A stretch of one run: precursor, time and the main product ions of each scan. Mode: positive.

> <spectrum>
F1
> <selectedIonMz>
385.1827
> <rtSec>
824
385.183;100.0
383.208;40.4
383.165;29.8
327.156;16.2
311.143;21.7
255.122;42.5
237.109;18.9
197.079;32.1
179.104;19.4
177.088;12.0
165.088;13.9
164.074;12.9
137.059;14.1
123.042;32.8

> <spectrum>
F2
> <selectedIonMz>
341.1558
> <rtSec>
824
339.168;83.2
339.139;100.0
277.072;34.5
269.108;37.2
255.064;34.5
249.099;41.6
243.064;79.6
242.114;68.2
209.079;72.6
207.092;38.0
203.068;38.0
183.063;38.9
139.109;37.2
123.044;42.5

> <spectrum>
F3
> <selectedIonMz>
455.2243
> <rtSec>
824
455.227;82.5
453.250;59.2
453.211;100.0
453.139;20.0
365.193;22.9
229.086;23.3
213.091;18.4
211.090;31.0
209.079;24.9
197.024;17.6
193.083;42.8
179.074;19.2
137.058;39.2
123.042;64.9

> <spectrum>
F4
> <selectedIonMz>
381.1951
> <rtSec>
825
379.225;17.9
379.181;27.4
379.138;11.7
314.144;12.5
313.142;100.0
307.120;12.9
295.152;21.0
271.098;22.6
257.081;21.8
253.106;16.9
229.079;17.9
215.068;14.9
209.078;13.1
82.944;10.9

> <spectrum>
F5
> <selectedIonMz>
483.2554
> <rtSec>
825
483.258;50.8
481.239;100.0
443.365;11.9
279.126;13.7
259.094;11.1
239.095;12.2
235.102;14.0
229.047;15.3
211.095;14.8
191.030;10.9
139.071;14.5
137.056;15.8
123.040;17.6
113.058;10.9

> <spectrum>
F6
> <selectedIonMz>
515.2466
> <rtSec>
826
513.499;20.1
513.266;29.9
385.195;22.0
350.061;16.2
269.137;15.6
267.117;15.3
260.097;16.9
259.096;100.0
238.112;15.3
221.115;23.9
197.077;16.9
181.080;18.8
151.076;20.4
123.042;43.0

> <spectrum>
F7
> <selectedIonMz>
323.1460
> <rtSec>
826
323.148;86.4
321.168;15.4
299.092;11.7
297.110;17.4
294.075;9.7
285.113;23.2
282.082;19.2
281.077;100.0
271.094;14.9
265.105;12.0
255.065;9.9
241.045;18.7
239.068;20.2
227.070;13.3

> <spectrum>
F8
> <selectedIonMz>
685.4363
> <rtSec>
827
685.440;100.0
683.581;21.9
683.550;15.4
683.439;37.3
683.354;15.7
683.306;42.8
682.417;20.9
574.415;14.7
415.191;13.4
339.161;14.4
295.117;13.7
253.147;13.1
237.108;17.3
237.069;13.4

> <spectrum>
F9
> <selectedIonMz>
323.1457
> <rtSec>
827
323.146;100.0
321.192;5.8
321.169;6.0
321.137;5.9
299.087;15.2
297.108;5.5
294.070;11.2
285.114;5.7
282.079;18.6
281.079;77.0
239.073;7.0
235.131;4.8
213.053;7.8
183.081;6.6

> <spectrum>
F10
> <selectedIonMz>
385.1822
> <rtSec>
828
383.164;100.0
314.156;21.6
311.144;20.5
307.123;18.3
271.113;17.9
253.103;17.9
249.028;22.0
197.081;62.7
183.066;38.1
180.109;17.6
179.105;18.3
137.057;88.6
123.040;92.7
109.067;26.7

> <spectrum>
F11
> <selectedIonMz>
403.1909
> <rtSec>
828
403.187;100.0
401.287;13.2
401.227;23.6
401.175;28.4
347.258;11.8
345.153;11.5
335.130;20.1
334.115;18.5
211.094;14.8
137.057;11.5
127.081;12.0
123.039;24.0
121.070;14.6
80.946;13.2

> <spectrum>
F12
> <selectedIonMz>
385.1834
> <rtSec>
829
385.187;100.0
383.206;29.7
383.171;30.2
309.125;13.5
255.117;34.4
226.967;11.0
197.083;12.7
191.069;10.2
178.989;12.7
175.112;11.0
137.057;20.4
124.049;16.7
123.039;54.6
121.069;17.0

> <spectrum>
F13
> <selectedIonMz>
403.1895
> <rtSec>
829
403.192;100.0
401.220;32.8
401.182;36.9
401.156;26.3
335.120;35.4
335.084;31.3
334.114;70.2
319.239;21.7
317.130;24.7
271.121;26.8
239.079;25.8
211.092;28.3
155.015;23.7
137.060;64.6

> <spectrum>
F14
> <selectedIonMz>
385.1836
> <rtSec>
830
385.184;100.0
383.202;36.8
383.165;24.3
311.142;18.3
295.145;11.5
255.121;20.9
237.110;12.2
223.096;12.2
211.095;20.0
197.116;16.3
197.079;20.9
137.054;13.7
129.878;10.4
123.040;19.4

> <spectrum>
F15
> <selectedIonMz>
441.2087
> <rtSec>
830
441.208;100.0
439.226;80.8
353.191;15.7
307.146;18.7
267.121;23.1
255.119;15.1
251.123;19.2
237.114;28.6
197.073;14.8
185.061;14.0
181.083;17.3
137.055;31.9
123.041;26.1
121.062;24.2

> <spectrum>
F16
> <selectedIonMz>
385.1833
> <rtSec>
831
385.180;100.0
383.277;34.6
383.208;36.6
383.161;27.8
383.129;18.3
274.215;16.9
255.124;23.0
237.108;32.2
197.084;18.3
195.091;18.6
137.057;35.3
125.051;15.6
121.063;14.9
83.014;16.6

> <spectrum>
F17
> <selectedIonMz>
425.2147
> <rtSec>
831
425.214;100.0
423.235;15.4
423.192;38.5
279.151;10.5
255.125;9.7
237.109;12.0
221.112;10.2
213.061;10.5
207.108;17.6
183.063;13.7
181.089;9.8
166.105;9.7
123.043;38.5
108.053;11.7

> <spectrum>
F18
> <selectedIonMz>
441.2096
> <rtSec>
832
441.213;100.0
439.221;89.4
351.216;24.5
334.115;28.9
295.148;41.8
281.132;31.2
255.118;25.5
195.094;47.6
181.058;26.4
179.094;26.9
177.088;44.7
138.063;35.1
137.057;58.2
123.041;65.4

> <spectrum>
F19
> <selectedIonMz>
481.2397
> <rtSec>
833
481.243;55.2
479.448;11.1
479.346;11.1
479.254;32.0
479.229;34.4
478.245;11.4
419.230;11.9
293.134;15.0
253.105;12.1
251.123;11.1
251.068;100.0
235.139;12.8
217.126;15.0
123.044;13.3

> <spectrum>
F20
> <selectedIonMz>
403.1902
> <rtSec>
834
403.186;100.0
401.294;20.2
401.211;30.5
401.182;52.7
339.147;12.5
336.128;19.4
335.126;52.7
315.083;12.8
255.121;12.2
139.058;12.2
138.052;12.8
137.057;15.7
90.975;21.1
83.009;21.4

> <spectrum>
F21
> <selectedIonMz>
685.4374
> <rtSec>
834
685.437;100.0
683.313;10.0
682.310;11.1
395.180;8.2
343.162;10.5
319.232;8.8
265.134;11.7
265.117;8.8
253.148;8.4
239.085;15.1
225.084;9.8
183.060;18.2
125.100;8.6
93.068;12.8

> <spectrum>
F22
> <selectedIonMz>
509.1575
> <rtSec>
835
507.333;8.7
507.249;24.4
507.178;24.3
299.090;16.7
282.080;16.1
281.080;100.0
277.143;12.3
277.104;10.0
269.076;12.4
265.085;9.3
252.069;13.3
251.067;41.9
181.087;9.3
123.041;9.1

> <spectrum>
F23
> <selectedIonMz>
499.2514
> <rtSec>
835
499.256;87.5
497.239;100.0
369.185;26.0
333.060;20.8
313.136;24.9
309.165;20.0
267.123;23.4
259.095;38.9
255.124;31.7
193.084;23.0
179.067;24.1
177.091;25.7
137.056;28.7
123.042;33.2

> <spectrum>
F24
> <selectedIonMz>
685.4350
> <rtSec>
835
685.440;100.0
683.643;9.7
683.391;14.3
683.322;19.8
438.801;7.8
370.178;9.1
335.198;7.6
310.125;8.2
291.018;7.8
277.180;11.8
255.105;10.5
253.136;9.7
169.085;9.5
123.043;18.1

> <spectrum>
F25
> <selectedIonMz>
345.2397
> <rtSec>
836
345.243;100.0
343.207;57.8
343.172;95.9
269.103;32.0
260.129;36.7
244.170;36.1
243.172;76.2
242.118;89.8
197.077;36.1
177.048;31.3
138.060;47.6
125.054;37.4
123.041;67.4
81.031;61.2

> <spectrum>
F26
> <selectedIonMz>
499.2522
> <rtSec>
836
499.254;96.3
497.237;100.0
495.841;22.3
446.791;19.0
369.190;30.3
311.146;29.9
295.152;21.9
253.101;19.0
251.128;23.7
209.079;26.3
197.077;18.2
139.069;23.0
123.043;45.6
90.976;19.7

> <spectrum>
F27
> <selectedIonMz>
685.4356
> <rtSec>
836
685.438;100.0
683.440;9.2
683.292;10.4
682.590;8.6
644.488;8.6
633.319;8.4
383.162;12.6
367.185;8.6
365.160;13.6
253.103;10.8
221.120;9.2
209.078;13.0
195.100;10.2
137.058;16.3

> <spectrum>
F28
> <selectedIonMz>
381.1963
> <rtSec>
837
379.275;17.3
379.250;19.0
379.171;59.7
314.149;15.7
313.143;100.0
295.152;16.2
291.127;11.5
271.104;11.8
257.081;24.1
253.095;12.3
177.088;11.8
137.056;13.7
123.040;38.9
109.026;11.3

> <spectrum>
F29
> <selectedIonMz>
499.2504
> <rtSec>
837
499.251;100.0
497.256;74.9
496.265;39.9
369.187;19.1
255.118;23.8
239.087;17.1
225.070;21.8
197.101;22.1
181.083;33.2
165.058;18.8
139.071;17.8
137.056;31.2
123.038;28.2
104.991;16.8

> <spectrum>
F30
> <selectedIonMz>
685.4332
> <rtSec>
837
685.437;100.0
683.443;10.2
683.404;19.5
683.321;10.0
471.803;10.0
303.102;9.5
294.196;11.2
267.119;14.1
197.117;10.5
197.075;15.5
194.116;10.0
190.053;9.8
163.067;10.0
153.149;10.7

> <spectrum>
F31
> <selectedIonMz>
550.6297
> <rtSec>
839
550.630;100.0
548.466;4.4
547.265;5.3
493.233;4.1
385.206;4.1
359.161;5.7
299.357;7.0
293.175;3.8
229.088;6.7
211.088;5.2
181.088;7.5
163.073;11.7
152.086;4.7
123.041;6.7

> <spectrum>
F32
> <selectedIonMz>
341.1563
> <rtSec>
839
341.159;100.0
339.168;52.4
339.140;30.2
319.028;14.8
246.116;14.0
243.071;14.8
237.112;21.4
209.076;34.3
200.045;15.5
188.073;23.6
167.178;16.2
136.118;19.6
123.042;38.4
121.063;16.6

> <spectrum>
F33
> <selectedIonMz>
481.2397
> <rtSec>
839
481.239;90.8
479.365;25.9
479.258;65.8
479.141;30.7
295.146;34.2
269.081;43.4
251.124;22.4
251.065;97.4
223.095;29.4
197.080;29.0
179.065;30.3
137.055;26.8
123.041;100.0
80.026;21.1

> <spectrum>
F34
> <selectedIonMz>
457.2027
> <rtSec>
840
457.208;84.7
455.274;34.7
455.232;82.7
455.188;34.7
395.246;35.2
325.162;26.0
237.105;32.6
229.085;47.5
197.076;32.2
183.062;39.8
181.086;26.0
155.055;25.0
137.057;100.0
123.041;52.1

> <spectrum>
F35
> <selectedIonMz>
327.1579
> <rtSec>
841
327.160;100.0
325.160;5.0
325.130;4.2
311.129;3.4
297.112;10.6
285.110;12.5
271.097;18.4
259.098;7.6
255.065;3.2
253.088;4.4
243.064;2.9
241.048;6.0
240.074;3.4
239.069;12.6

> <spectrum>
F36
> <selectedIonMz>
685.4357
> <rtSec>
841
685.437;100.0
683.542;0.9
683.478;0.6
683.334;1.3
599.491;0.5
427.239;0.5
273.071;0.6
237.110;1.0
211.135;0.5
179.067;0.5
123.041;1.0

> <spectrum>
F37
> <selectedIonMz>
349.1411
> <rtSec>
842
349.142;100.0
347.194;3.0
347.157;3.4
291.156;2.2
289.141;1.9
280.997;2.7
280.070;2.3
277.178;2.0
261.117;2.0
223.090;1.9
192.144;1.9
176.043;2.1
131.047;2.5
123.041;3.2

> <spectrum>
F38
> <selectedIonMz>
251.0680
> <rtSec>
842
251.068;100.0
229.949;7.6
220.118;7.6
193.081;10.8
184.884;7.6
157.975;6.7
137.139;8.6
134.993;10.8
125.041;10.2
115.961;11.7
109.101;8.6

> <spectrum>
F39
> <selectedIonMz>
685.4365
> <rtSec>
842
685.437;100.0

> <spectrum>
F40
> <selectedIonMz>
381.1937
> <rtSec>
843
381.189;69.6
379.289;18.4
379.247;24.4
379.221;17.1
379.177;28.1
379.095;21.8
323.145;19.0
313.142;100.0
293.175;18.7
271.099;16.6
257.078;35.1
251.123;20.0
209.077;31.7
123.041;24.2

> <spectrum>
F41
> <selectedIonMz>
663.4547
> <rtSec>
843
663.459;100.0
607.392;56.4
552.326;17.7
551.328;38.1
497.275;11.4
496.271;38.3
495.265;90.5
440.205;19.2
439.203;49.5
384.140;20.0
383.139;73.2
327.074;67.4
313.155;11.4
123.043;16.3

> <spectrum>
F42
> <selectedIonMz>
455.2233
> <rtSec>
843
455.227;100.0
453.264;35.1
453.215;80.9
369.186;24.4
295.150;24.4
267.118;61.8
265.138;28.4
253.108;19.6
229.090;26.7
210.078;20.0
207.099;20.9
195.068;23.1
181.082;24.4
123.040;32.0

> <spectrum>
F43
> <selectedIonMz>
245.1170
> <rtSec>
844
245.119;100.0
236.907;6.6
233.895;6.6
204.052;6.6
202.055;7.0
190.059;20.8
189.058;49.0
188.806;6.6
177.050;8.1
155.086;9.1
150.064;7.0
131.048;22.8
124.086;29.5
81.070;8.7

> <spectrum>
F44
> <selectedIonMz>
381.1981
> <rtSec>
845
381.194;27.4
379.237;11.7
379.167;15.6
352.696;12.2
315.144;11.3
313.142;100.0
271.097;15.9
257.075;17.8
245.081;10.2
195.097;12.8
179.063;9.4
174.064;9.1
162.999;9.8
117.959;9.8

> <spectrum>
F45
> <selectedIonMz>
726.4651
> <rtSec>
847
688.446;1.4
687.442;10.7
686.440;47.1
685.437;100.0

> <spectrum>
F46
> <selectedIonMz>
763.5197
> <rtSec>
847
761.520;8.1
761.469;11.8
761.407;8.9
759.586;7.0
719.307;5.8
629.622;5.4
559.520;8.3
455.201;5.0
438.016;5.3
295.144;6.7
246.945;4.9
189.093;4.9
123.042;14.0
101.071;100.0

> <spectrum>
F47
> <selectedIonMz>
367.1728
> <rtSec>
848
367.171;100.0
365.231;12.5
365.194;62.8
365.153;22.4
365.117;16.1
237.107;17.5
235.094;18.4
219.100;12.2
197.080;13.8
181.081;12.2
179.107;12.5
137.053;11.6
123.039;18.4
121.061;21.8

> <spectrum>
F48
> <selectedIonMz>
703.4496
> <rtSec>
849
701.639;28.9
701.569;30.3
701.404;75.0
701.357;31.7
700.353;37.0
576.497;57.2
575.506;100.0
575.432;26.9
223.103;22.6
209.115;24.0
209.077;38.0
181.082;57.7
108.053;24.0
104.068;22.6

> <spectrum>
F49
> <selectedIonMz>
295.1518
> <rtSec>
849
295.153;100.0
293.167;11.5
293.135;15.3
252.064;7.2
237.110;25.7
235.124;12.6
209.070;6.4
181.081;6.6
179.067;16.3
171.064;6.3
158.964;14.5
123.079;7.9
123.039;16.1
90.976;24.5

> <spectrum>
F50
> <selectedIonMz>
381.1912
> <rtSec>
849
381.195;100.0
379.240;37.2
379.173;79.4
323.134;28.4
314.145;41.9
313.139;90.2
257.081;61.8
253.108;22.3
221.113;20.3
209.074;24.0
197.086;19.6
195.098;22.3
193.085;43.9
123.043;24.3

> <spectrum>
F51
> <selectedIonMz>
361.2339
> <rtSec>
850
359.177;21.1
303.068;25.3
299.198;21.7
295.115;21.1
293.164;21.1
259.167;100.0
249.724;43.4
225.069;22.3
215.018;30.1
202.136;28.3
192.072;23.5
190.903;36.8
90.966;21.7
84.051;21.1

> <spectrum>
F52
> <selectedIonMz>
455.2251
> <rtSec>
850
455.227;100.0
453.334;43.5
453.227;79.5
385.172;26.5
379.233;23.5
307.160;23.0
293.131;32.0
251.136;25.0
229.084;38.0
210.088;29.0
207.100;23.5
181.086;23.0
177.086;22.0
123.040;28.0

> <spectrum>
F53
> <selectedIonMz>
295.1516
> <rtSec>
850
295.153;100.0
293.135;19.2
253.070;7.4
237.112;33.3
235.129;17.0
226.948;7.8
221.112;10.0
195.098;24.5
179.068;8.6
158.965;17.9
137.094;6.8
125.020;10.0
123.040;12.0
90.976;30.5

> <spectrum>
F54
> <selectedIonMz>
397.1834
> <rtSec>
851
397.184;100.0
395.180;63.3
325.143;17.1
277.163;15.3
269.137;17.1
255.129;27.6
251.121;18.5
209.082;20.0
181.052;22.2
179.070;17.8
166.052;18.5
137.058;21.1
123.040;19.3
119.090;15.6

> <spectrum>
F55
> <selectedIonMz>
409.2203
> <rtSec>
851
409.222;100.0
407.320;20.9
407.286;25.3
407.206;76.1
349.189;14.1
349.163;18.5
347.185;11.7
319.159;12.8
279.119;12.8
249.115;15.5
238.912;11.7
225.072;13.9
223.086;12.2
138.065;12.5

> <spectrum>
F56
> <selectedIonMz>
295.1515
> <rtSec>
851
295.155;100.0
293.168;12.1
293.134;26.7
264.978;11.5
238.116;21.6
237.110;42.2
226.956;14.4
213.043;15.2
195.092;16.1
191.095;15.2
158.965;37.9
125.020;23.0
123.040;30.5
90.978;16.7

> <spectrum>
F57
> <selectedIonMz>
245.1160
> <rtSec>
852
245.119;100.0
228.241;8.4
206.137;12.5
192.871;9.5
190.066;8.4
189.054;58.7
188.068;8.4
187.038;24.4
181.980;13.2
166.082;10.4
165.115;10.2
161.972;8.6
131.046;10.7
124.087;34.8

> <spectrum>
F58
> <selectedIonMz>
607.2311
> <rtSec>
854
605.433;10.5
605.393;7.5
605.278;7.3
604.516;7.2
494.714;7.2
351.175;7.3
350.144;35.4
349.141;100.0
335.147;6.8
297.160;6.3
243.173;8.3
223.088;6.1
123.048;6.3
111.005;6.4

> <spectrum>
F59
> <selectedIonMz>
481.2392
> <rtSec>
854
481.242;100.0
479.259;40.9
479.224;39.5
295.120;20.3
277.125;26.7
274.282;18.5
252.078;34.9
251.064;84.7
195.062;19.6
190.097;17.1
179.070;29.5
163.147;16.0
125.023;18.2
123.040;19.6

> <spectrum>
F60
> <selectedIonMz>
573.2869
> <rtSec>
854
573.295;44.0
571.525;14.1
571.386;17.5
571.298;50.1
441.216;12.6
385.212;16.2
349.139;100.0
345.241;60.4
283.113;16.5
261.022;16.5
243.174;40.6
125.058;23.4
123.042;17.0
90.976;17.7

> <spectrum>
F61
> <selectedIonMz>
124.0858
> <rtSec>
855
124.085;100.0
116.971;5.1
97.951;11.8
83.057;4.1

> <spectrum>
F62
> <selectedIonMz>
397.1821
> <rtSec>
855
397.185;100.0
395.206;51.6
395.166;49.7
265.145;11.4
265.112;13.3
251.105;11.7
249.110;13.0
223.096;16.0
209.078;23.1
195.102;20.1
164.081;13.3
146.022;12.8
124.048;12.2
123.041;23.4

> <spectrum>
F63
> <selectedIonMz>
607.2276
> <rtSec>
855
605.275;10.4
475.239;6.3
447.416;6.3
446.381;6.7
351.172;6.6
350.141;33.2
349.143;100.0
338.104;8.9
324.152;6.4
282.088;6.1
216.914;6.7
211.085;6.3
180.097;8.0
137.055;9.5

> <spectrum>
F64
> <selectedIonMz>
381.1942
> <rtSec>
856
379.204;40.9
379.173;86.1
321.135;46.2
314.148;34.9
313.143;100.0
311.158;28.5
257.077;87.7
255.072;31.7
229.092;28.5
195.107;30.1
193.083;44.6
179.068;32.8
137.059;28.5
123.042;38.2

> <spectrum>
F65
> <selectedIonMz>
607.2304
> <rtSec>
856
605.429;5.2
605.336;7.5
605.261;7.8
351.149;5.4
350.146;14.1
349.142;100.0
346.243;5.7
345.237;5.7
281.072;6.2
265.103;6.0
226.954;5.1
223.099;4.8
216.927;6.1
140.995;5.0

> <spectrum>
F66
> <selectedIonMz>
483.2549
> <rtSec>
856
483.258;50.0
481.241;100.0
480.267;13.9
441.126;15.3
418.002;13.4
393.219;12.8
255.122;12.8
251.132;15.8
237.107;38.5
221.110;23.5
209.076;29.0
209.043;13.1
181.081;16.4
123.042;49.5

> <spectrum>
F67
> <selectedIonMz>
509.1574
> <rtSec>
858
507.305;8.8
507.264;10.0
507.176;47.3
299.090;17.1
283.262;9.7
283.125;9.2
282.085;11.6
281.076;100.0
269.074;11.0
265.143;11.7
252.068;9.8
251.067;42.0
166.099;10.4
165.058;8.7

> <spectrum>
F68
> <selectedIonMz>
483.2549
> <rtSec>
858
483.257;100.0
481.246;87.9
480.319;17.6
480.273;17.6
335.188;20.3
295.148;41.7
253.106;31.4
237.077;16.9
221.116;18.6
193.082;33.8
179.065;17.9
177.086;28.6
123.042;33.4
85.070;16.6

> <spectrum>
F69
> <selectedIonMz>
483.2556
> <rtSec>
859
483.258;100.0
481.241;66.4
481.196;23.0
423.197;13.9
351.183;19.4
349.138;13.1
345.242;24.7
295.154;12.1
277.140;17.4
270.132;11.9
259.095;19.4
223.098;12.1
209.080;13.6
179.103;13.6

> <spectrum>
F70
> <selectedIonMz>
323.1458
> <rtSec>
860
323.147;100.0
321.256;6.9
321.235;8.8
321.163;14.5
321.134;11.8
299.087;24.8
294.073;13.6
285.112;6.6
282.083;28.2
281.078;93.4
243.068;6.6
241.046;15.3
239.073;8.5
235.131;9.1

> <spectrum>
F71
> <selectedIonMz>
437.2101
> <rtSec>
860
435.308;60.0
435.231;85.2
435.190;54.8
377.222;40.0
333.197;38.3
309.137;38.3
305.213;43.5
251.125;50.4
249.107;48.7
225.071;40.0
223.081;56.5
181.085;36.5
137.067;41.7
123.041;100.0

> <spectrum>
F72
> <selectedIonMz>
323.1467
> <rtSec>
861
323.147;83.1
321.168;8.8
299.091;18.4
297.104;10.1
283.091;7.1
282.081;29.0
281.079;100.0
271.093;7.5
265.103;7.4
255.059;9.8
253.089;5.7
239.069;5.0
225.075;5.3
209.078;6.2

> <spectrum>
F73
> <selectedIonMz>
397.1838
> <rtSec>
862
395.353;36.9
395.247;61.3
395.201;92.5
395.131;29.4
305.136;26.9
209.078;86.3
207.100;26.3
194.062;30.0
193.085;36.9
177.090;48.8
158.963;40.6
154.059;30.6
137.059;100.0
123.044;41.2

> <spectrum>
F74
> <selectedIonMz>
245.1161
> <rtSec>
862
245.119;100.0
243.059;9.8
228.904;9.0
228.234;9.6
206.144;10.9
203.065;9.3
188.068;11.2
179.981;26.0
161.061;10.1
158.072;10.9
135.967;20.8
124.089;25.7
107.964;16.9
104.995;14.5

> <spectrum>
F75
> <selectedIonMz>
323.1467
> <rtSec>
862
323.147;87.3
321.252;5.6
321.137;9.7
300.094;5.0
299.089;16.1
297.113;4.4
283.085;4.6
282.078;23.4
281.081;100.0
265.110;5.8
253.087;6.5
249.108;4.2
241.051;7.2
239.074;7.2

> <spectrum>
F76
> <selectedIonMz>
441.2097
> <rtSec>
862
441.208;100.0
439.230;79.4
439.188;68.4
380.173;24.9
311.185;25.8
311.151;63.6
295.151;39.7
237.112;37.8
223.092;25.8
209.078;27.3
197.078;32.5
193.083;27.3
137.055;23.0
123.041;27.3

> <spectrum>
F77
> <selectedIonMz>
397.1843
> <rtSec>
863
397.185;100.0
395.205;43.6
395.171;44.2
335.179;21.9
323.151;18.5
297.075;20.7
271.113;23.2
255.037;18.8
226.949;18.8
211.094;29.8
166.051;22.9
123.038;29.2
101.067;21.6
90.974;33.2

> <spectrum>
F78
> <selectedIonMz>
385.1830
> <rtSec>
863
385.181;100.0
383.205;34.4
383.164;53.9
311.147;17.7
256.146;13.3
255.121;33.3
237.107;20.5
218.054;11.5
216.926;17.2
181.087;12.3
177.084;19.2
164.081;17.7
137.057;37.2
123.042;49.0

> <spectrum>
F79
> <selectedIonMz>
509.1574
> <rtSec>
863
507.278;6.0
507.181;11.6
391.236;5.6
302.985;5.3
299.087;16.6
282.083;16.5
281.079;100.0
279.119;5.1
269.074;8.3
267.123;8.4
252.071;8.4
251.068;49.6
235.129;8.3
123.040;13.0

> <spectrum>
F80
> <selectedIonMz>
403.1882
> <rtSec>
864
403.190;100.0
401.314;15.4
401.175;25.7
361.237;12.6
337.157;12.3
335.128;34.6
234.870;20.0
213.113;12.0
207.091;10.3
195.099;10.6
137.098;11.4
136.005;12.9
123.040;25.7
80.024;14.6

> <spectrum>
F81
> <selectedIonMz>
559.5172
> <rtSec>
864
559.520;100.0
557.360;3.0
557.292;7.1
556.281;4.6
513.127;2.1
501.424;2.4
468.956;2.5
404.788;2.5
309.132;3.9
298.277;2.3
221.146;2.2
123.041;8.0
118.969;2.1
93.031;2.1

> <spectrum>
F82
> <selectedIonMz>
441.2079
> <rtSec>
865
441.212;100.0
439.264;26.2
439.232;49.6
439.196;46.4
403.193;19.8
307.149;31.1
267.121;19.0
252.963;20.6
239.092;26.2
237.110;27.8
197.079;24.2
178.094;19.0
137.057;32.3
123.040;33.5

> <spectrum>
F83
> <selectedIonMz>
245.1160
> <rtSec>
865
245.118;100.0
233.911;9.1
221.991;10.7
207.100;9.1
190.049;8.2
189.055;79.5
188.087;9.1
187.096;9.6
184.088;10.0
143.974;8.4
132.053;13.0
131.047;19.8
124.089;30.5
107.966;21.0

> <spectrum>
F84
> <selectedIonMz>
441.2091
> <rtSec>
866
441.211;100.0
439.233;100.0
373.149;23.0
351.230;29.3
351.181;29.3
312.166;23.9
311.151;24.3
251.123;21.8
237.110;29.3
209.079;31.4
197.080;28.4
195.104;42.3
153.092;23.9
123.042;30.5

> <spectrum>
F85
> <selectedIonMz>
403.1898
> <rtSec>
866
403.192;100.0
401.309;22.0
401.230;38.9
401.174;19.0
335.125;77.4
334.119;17.8
295.120;11.1
256.102;13.3
251.080;13.0
197.082;16.3
189.056;11.7
180.078;12.3
147.046;14.2
125.018;22.6

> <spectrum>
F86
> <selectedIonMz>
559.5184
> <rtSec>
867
559.519;100.0
557.329;7.5
557.287;12.7
556.280;3.6
537.697;4.6
352.904;3.5
329.156;5.3
321.149;4.7
279.123;3.6
271.973;3.6
255.117;3.6
181.084;8.3
177.087;4.3
123.039;5.0

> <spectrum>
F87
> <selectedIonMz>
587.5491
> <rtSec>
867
587.553;100.0
585.501;9.2
585.466;7.3
585.283;30.7
349.134;11.3
332.231;7.3
327.159;22.9
285.138;7.3
281.908;9.8
271.098;7.8
255.122;9.0
253.111;8.0
223.092;9.9
125.951;8.0

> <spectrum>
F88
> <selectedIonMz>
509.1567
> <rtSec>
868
507.330;25.7
507.258;17.3
507.187;29.2
299.085;41.8
281.079;81.7
269.076;17.1
265.095;13.3
255.125;16.1
252.081;14.7
251.067;100.0
226.958;13.5
179.068;21.6
177.013;14.0
123.041;15.0

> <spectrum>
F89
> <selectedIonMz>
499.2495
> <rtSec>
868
499.250;100.0
497.241;63.2
497.201;14.7
496.247;12.6
323.144;13.5
253.099;21.2
237.108;14.4
226.959;24.4
197.119;25.0
197.077;16.2
179.069;15.9
163.072;17.4
123.039;51.5
90.977;23.8

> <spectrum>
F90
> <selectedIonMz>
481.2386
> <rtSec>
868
479.303;16.1
479.247;14.7
479.210;15.0
478.263;13.3
309.128;14.3
295.145;18.1
252.072;22.3
251.065;100.0
222.972;13.1
208.892;13.8
179.105;17.3
179.070;13.8
158.964;14.3
123.043;19.2

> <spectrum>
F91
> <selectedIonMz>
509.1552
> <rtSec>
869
507.314;7.2
507.258;9.9
507.180;15.7
299.091;16.9
282.077;10.2
281.077;100.0
270.083;4.7
269.074;21.9
265.082;6.6
252.070;4.9
251.064;57.0
237.106;6.8
223.091;5.1
123.042;4.6

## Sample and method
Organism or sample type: Citrus sinensis
Mass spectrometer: maXis 4G
Preparation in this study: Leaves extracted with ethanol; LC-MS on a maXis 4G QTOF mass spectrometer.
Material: leaf
Extract: ethanol
Method: maXis 4G LC-MS
Study: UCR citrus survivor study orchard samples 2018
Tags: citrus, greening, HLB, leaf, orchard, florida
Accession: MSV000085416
